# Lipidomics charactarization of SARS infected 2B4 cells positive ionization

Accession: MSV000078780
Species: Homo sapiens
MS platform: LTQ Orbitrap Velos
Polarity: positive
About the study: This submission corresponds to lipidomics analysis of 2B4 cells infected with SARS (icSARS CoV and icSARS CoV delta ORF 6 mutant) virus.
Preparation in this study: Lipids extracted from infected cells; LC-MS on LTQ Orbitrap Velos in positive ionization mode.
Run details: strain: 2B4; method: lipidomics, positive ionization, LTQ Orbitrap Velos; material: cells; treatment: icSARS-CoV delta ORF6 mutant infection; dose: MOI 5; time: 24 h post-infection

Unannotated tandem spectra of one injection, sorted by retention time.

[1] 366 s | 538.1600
#m/z;relative abundance (%)
281.0115;7
281.9936;5
283.0054;8
477.8518;25
495.8955;4
496.8116;41
497.8365;14
505.0816;35
514.8841;8
515.8774;4
520.1745;22
521.0884;100
521.8873;11
529.0518;3

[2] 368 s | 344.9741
#m/z;relative abundance (%)
231.0713;4
241.1716;3
250.9095;13
275.2022;4
285.1008;7
288.1431;3
299.1591;4
309.2281;5
326.1516;16
327.0999;100
328.0702;15
328.9361;19
336.6501;4

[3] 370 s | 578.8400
#m/z;relative abundance (%)
158.9683;82
432.9375;8
438.3177;9
442.9196;11
464.9593;42
480.2921;7
485.0730;10
504.9695;8
517.5283;8
534.2091;18
535.3217;14
537.8606;18
541.3530;7
543.3489;12
549.1174;22
560.3578;50
561.2625;100
562.1636;50
563.1663;13
569.6956;39
570.5788;11
572.3550;12

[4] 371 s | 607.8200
#m/z;relative abundance (%)
494.0505;6
513.8323;4
566.9384;4
589.2562;8
590.6971;100
591.3221;18
598.5424;3

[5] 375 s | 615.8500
#m/z;relative abundance (%)
501.1452;4
502.0782;4
555.5955;5
574.7997;100
580.1307;4
592.8794;19
597.1837;9
598.0511;51
599.0009;24
607.0159;6

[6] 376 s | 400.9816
#m/z;relative abundance (%)
201.2458;7
227.1585;8
287.0370;17
299.2081;12
300.2356;38
301.2802;19
306.9909;8
327.2092;10
341.0636;17
345.2657;8
355.1646;13
359.2654;6
360.0258;23
365.1857;12
371.2493;34
373.2936;7
382.2666;14
383.1756;100
384.0915;44
386.0099;20
393.4152;6
396.4829;13

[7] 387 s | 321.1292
#m/z;relative abundance (%)
146.9747;10
203.1179;16
209.0178;16
211.0674;22
221.1007;9
227.0751;12
233.1557;7
251.1705;18
261.0725;10
265.0143;9
275.1733;36
277.1893;10
279.1208;9
286.0185;10
289.1117;7
291.2403;17
293.2117;13
302.2181;19
303.1534;100
304.0533;38
312.0907;7
313.0186;9

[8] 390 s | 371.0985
#m/z;relative abundance (%)
91.0567;12
133.0848;5
149.0434;3
165.0870;42
166.0797;4
166.0915;20
195.0971;10
196.1028;4
209.1124;3
210.1178;4
233.1492;6
255.1546;6
256.1574;7
266.9972;6
268.9771;9
281.0478;4
285.0075;100
299.0587;6
300.1828;3
301.1148;11
355.0670;37
371.1041;6

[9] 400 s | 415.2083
#m/z;relative abundance (%)
91.0244;3
119.0326;100
126.9660;6
132.9986;5
247.0359;3
277.0565;8
279.0602;4
295.0864;26
397.1202;10
397.9763;3

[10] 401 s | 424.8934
#m/z;relative abundance (%)
158.9402;100
311.0168;7
330.9820;7
378.9337;4
383.9242;6
389.1905;4
406.1295;20
407.1198;37
408.0181;7
416.4698;3

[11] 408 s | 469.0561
#m/z;relative abundance (%)
334.9557;10
355.0405;100
451.1696;12
452.0507;6

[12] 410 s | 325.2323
#m/z;relative abundance (%)
165.0500;7
209.0693;7
211.0910;36
233.1922;4
255.1216;100
279.1579;6
307.1183;13
308.1107;4

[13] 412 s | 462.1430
#m/z;relative abundance (%)
348.0659;6
367.7661;7
402.3020;4
403.0398;4
418.2762;4
420.8495;10
427.1938;27
432.1683;11
444.0755;53
445.0810;100
452.9525;10
453.7947;4

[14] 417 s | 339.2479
#m/z;relative abundance (%)
151.1856;5
165.1591;7
209.1339;5
211.0965;44
212.1168;5
225.1262;16
233.0782;5
253.0982;6
265.2665;6
266.9814;11
269.1474;87
279.1748;20
283.1339;7
293.1294;18
295.1567;5
303.2446;18
304.2632;8
309.2689;5
311.1094;12
321.1838;100
322.2298;37
323.1011;7

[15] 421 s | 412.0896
#m/z;relative abundance (%)
298.1070;5
322.2364;2
323.2332;11
330.0198;13
342.3029;4
349.2841;3
351.2049;2
358.8763;2
366.1430;4
369.1330;2
370.1590;2
377.1955;5
382.1285;5
384.2886;3
393.2390;5
394.1995;44
395.1285;34
396.0201;4
402.9627;11
403.7439;4
407.3717;2
412.0836;100

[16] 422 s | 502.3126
#m/z;relative abundance (%)
361.2821;55
387.9737;9
389.0628;6
397.4066;6
415.1438;7
430.1585;6
431.1784;6
445.1232;9
457.2815;6
458.1707;11
459.2418;14
460.7347;32
461.8349;27
465.8839;6
467.3170;14
472.2752;13
478.9186;6
484.1609;83
485.1881;100
486.0761;10
493.1633;14
494.0819;28

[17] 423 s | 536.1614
#m/z;relative abundance (%)
91.0566;3
149.0436;52
167.0541;17
221.0827;10
223.0621;7
225.0412;7
239.0929;6
281.0490;61
299.0594;100
326.9629;5
341.0151;7
344.9734;35
359.0255;15
415.0321;12
520.9141;24

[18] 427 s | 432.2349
#m/z;relative abundance (%)
119.0848;5
208.9513;7
210.9683;6
318.0398;6
318.9483;15
319.9660;8
320.8719;100
321.9634;14
322.8903;77
343.0768;10
343.9909;23
373.2701;9
374.1580;33
386.2430;5
388.2866;5
397.2362;10
402.2581;28
414.1277;87
415.1799;99
416.2437;6
423.1156;10
423.9894;8

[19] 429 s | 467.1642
#m/z;relative abundance (%)
255.1547;3
313.3608;3
331.0475;3
333.0420;13
352.9881;36
369.3179;4
373.2381;3
377.2587;3
407.2324;10
411.2017;4
421.2537;4
423.2434;14
431.2672;7
432.2754;5
437.1846;18
437.8899;3
439.2393;3
448.3660;5
449.2715;79
450.2945;18
458.4947;31
467.1587;100

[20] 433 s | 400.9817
#m/z;relative abundance (%)
201.1816;6
227.1209;5
285.1255;8
287.0891;13
299.1722;11
300.1594;12
301.1850;6
311.2994;8
327.1404;8
329.1894;11
331.1883;12
341.0799;9
355.1718;17
357.1642;7
359.6824;11
365.1132;19
371.1820;32
382.3999;20
383.2025;100
384.2004;16
385.8895;23
392.8036;8

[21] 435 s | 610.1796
#m/z;relative abundance (%)
91.0567;4
149.0435;11
167.0537;4
221.0824;26
225.0418;3
239.0927;15
281.0490;11
285.0074;38
299.0594;22
344.9730;7
355.0667;100
400.9818;9
415.0327;7
418.9910;6
425.3242;6

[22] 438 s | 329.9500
#m/z;relative abundance (%)
149.0560;4
201.1157;4
215.1593;6
225.2715;4
229.1613;8
251.9747;4
253.0752;7
254.0522;10
267.2760;4
269.1965;6
283.1678;5
284.2718;6
286.0352;4
288.8634;25
293.3148;7
294.2856;8
295.0815;6
302.2595;6
307.0048;4
311.2061;91
312.1495;100
313.1112;67

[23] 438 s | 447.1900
#m/z;relative abundance (%)
119.0846;100
120.0879;41
121.0912;8
133.0638;30
134.0669;7
135.0788;5
149.0586;30
150.0618;20
151.0723;11
158.9630;7
174.9365;5
221.1491;5
233.1479;7
249.1452;5
251.1595;5
343.0126;5
361.0219;17
387.2097;4
400.8504;3

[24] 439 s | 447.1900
#m/z;relative abundance (%)
119.0167;32
120.0763;17
174.9032;9
279.1235;6
281.0777;4
295.0403;4
297.0465;5
327.1174;4
333.0020;7
390.8206;5
401.1939;11
403.2148;7
405.2462;5
405.9905;6
411.1532;8
417.2320;21
428.3487;6
429.1921;100
430.1551;33
431.0724;97
438.1043;6
438.9104;5

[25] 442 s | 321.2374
#m/z;relative abundance (%)
221.2300;7
251.1057;100
291.1663;11
303.1207;22
304.0341;6

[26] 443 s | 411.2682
#m/z;relative abundance (%)
243.1768;5
265.1541;12
297.0486;7
307.1897;7
327.9206;6
328.9271;6
335.2022;6
337.2049;5
351.1847;9
365.2214;21
366.3130;7
367.2323;16
368.2056;5
369.1830;12
370.0404;9
375.2693;11
379.2830;7
383.1337;9
393.1758;100
394.0476;22
395.0142;5
402.3558;15

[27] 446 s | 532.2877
#m/z;relative abundance (%)
411.0979;15
412.1453;9
445.1383;28
472.2681;14
476.2551;8
479.2055;10
484.3372;8
486.4039;10
488.2383;13
489.1592;9
490.8561;14
491.8547;7
496.3098;7
497.2085;26
501.2840;10
502.3271;53
504.1692;17
514.1980;94
515.0940;100
516.1273;15
523.2298;31
524.0727;22

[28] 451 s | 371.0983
#m/z;relative abundance (%)
91.0567;14
109.1001;3
133.0858;3
149.0435;5
151.0713;5
165.0870;32
166.0916;9
195.0977;8
196.1015;5
209.1131;4
210.1172;4
221.1508;4
233.1493;16
245.1488;3
256.1579;7
266.9954;8
268.9759;7
281.0502;4
285.0074;100
301.1156;22
353.1736;8
355.0670;35

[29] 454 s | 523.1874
#m/z;relative abundance (%)
387.2486;3
425.2333;4
438.1439;7
443.1862;13
463.2766;3
467.1554;13
477.1367;4
479.2271;6
481.8404;5
487.4109;4
488.1628;15
493.2947;5
504.2519;6
505.1868;53
506.1579;100
506.8181;5
514.4579;6

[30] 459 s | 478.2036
#m/z;relative abundance (%)
341.3527;5
344.1068;5
364.0980;9
383.9164;7
415.1895;4
418.1339;9
422.3183;4
429.2384;5
436.0854;4
436.8502;43
437.8465;6
442.0779;5
443.1667;14
447.1448;5
448.2453;22
450.5309;10
454.8714;7
455.7036;4
460.1093;100
461.1005;75
461.9700;9
469.4286;7
